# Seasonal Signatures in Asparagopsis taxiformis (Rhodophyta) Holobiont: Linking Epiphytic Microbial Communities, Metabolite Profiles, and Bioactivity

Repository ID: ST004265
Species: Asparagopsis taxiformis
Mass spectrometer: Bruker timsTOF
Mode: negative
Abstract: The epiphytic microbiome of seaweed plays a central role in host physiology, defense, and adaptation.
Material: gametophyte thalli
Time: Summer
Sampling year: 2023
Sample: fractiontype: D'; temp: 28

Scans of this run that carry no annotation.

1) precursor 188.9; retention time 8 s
high [over 50%]:
126.9

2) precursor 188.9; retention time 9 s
high [over 50%]:
126.9

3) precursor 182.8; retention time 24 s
high [over 50%]:
182.8

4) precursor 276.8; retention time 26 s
high [over 50%]:
193.9 177.9 150.9
mid [15 to 50%]:
160.8

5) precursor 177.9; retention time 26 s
high [over 50%]:
160.8

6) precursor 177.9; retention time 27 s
high [over 50%]:
160.8

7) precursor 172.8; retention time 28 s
high [over 50%]:
172.8 128.9

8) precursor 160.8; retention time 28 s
high [over 50%]:
160.8

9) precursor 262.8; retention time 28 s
high [over 50%]:
218.8 126.9
low [up to 15%]:
220.8

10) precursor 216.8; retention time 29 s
high [over 50%]:
172.8
low [up to 15%]:
174.8

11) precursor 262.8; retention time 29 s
high [over 50%]:
218.8 126.9
low [up to 15%]:
220.8

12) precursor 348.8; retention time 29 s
high [over 50%]:
268.8 224.8 144.9 142.9 126.9
mid [15 to 50%]:
266.8 222.8
low [up to 15%]:
267.8 239.8 220.9

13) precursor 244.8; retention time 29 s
high [over 50%]:
172.8
low [up to 15%]:
174.8 126.9

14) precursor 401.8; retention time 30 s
high [over 50%]:
126.9 101.0
mid [15 to 50%]:
262.7 254.7 252.7 220.8 218.8 205.9 172.8 123.0

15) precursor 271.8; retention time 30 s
high [over 50%]:
126.9
mid [15 to 50%]:
144.9
low [up to 15%]:
192.9 190.9 158.8 148.9 146.9 144.9

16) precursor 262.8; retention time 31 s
high [over 50%]:
218.8 126.9
low [up to 15%]:
220.8

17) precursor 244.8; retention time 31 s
high [over 50%]:
172.8
low [up to 15%]:
200.9 174.8 126.9

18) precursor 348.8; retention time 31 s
high [over 50%]:
268.8 224.8 144.9 142.9 126.9
mid [15 to 50%]:
267.8 266.8 239.8 226.8 222.8

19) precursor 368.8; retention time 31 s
high [over 50%]:
174.8 172.8 126.9
mid [15 to 50%]:
218.8 206.9 184.8 170.8
low [up to 15%]:
216.8 214.8 204.9

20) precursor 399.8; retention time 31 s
high [over 50%]:
126.9 125.0
mid [15 to 50%]:
270.8 250.8 245.9 218.8 146.9 126.9 112.0 101.0

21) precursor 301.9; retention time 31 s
high [over 50%]:
174.8 126.9
mid [15 to 50%]:
178.9 100.0
low [up to 15%]:
221.9 218.8 202.9 195.9 193.9 142.9

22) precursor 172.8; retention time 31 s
high [over 50%]:
172.8 128.9
low [up to 15%]:
173.0 173.0 133.7

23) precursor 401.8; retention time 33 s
high [over 50%]:
126.9
mid [15 to 50%]:
326.7 280.7 250.8 174.8 147.6 141.0 125.0 120.9

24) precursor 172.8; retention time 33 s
high [over 50%]:
172.8 128.9
low [up to 15%]:
173.2 158.0 129.2

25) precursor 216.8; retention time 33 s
high [over 50%]:
172.8
mid [15 to 50%]:
174.8 170.8

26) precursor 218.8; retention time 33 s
high [over 50%]:
174.8
low [up to 15%]:
173.8 126.9

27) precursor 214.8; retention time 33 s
high [over 50%]:
172.8 170.8

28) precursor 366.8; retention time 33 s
high [over 50%]:
172.8 170.8
mid [15 to 50%]:
216.8 206.9 204.9 182.8 126.9
low [up to 15%]:
214.8 176.9 174.8

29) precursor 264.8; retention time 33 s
high [over 50%]:
220.8 218.8 126.9

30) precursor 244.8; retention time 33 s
high [over 50%]:
172.8
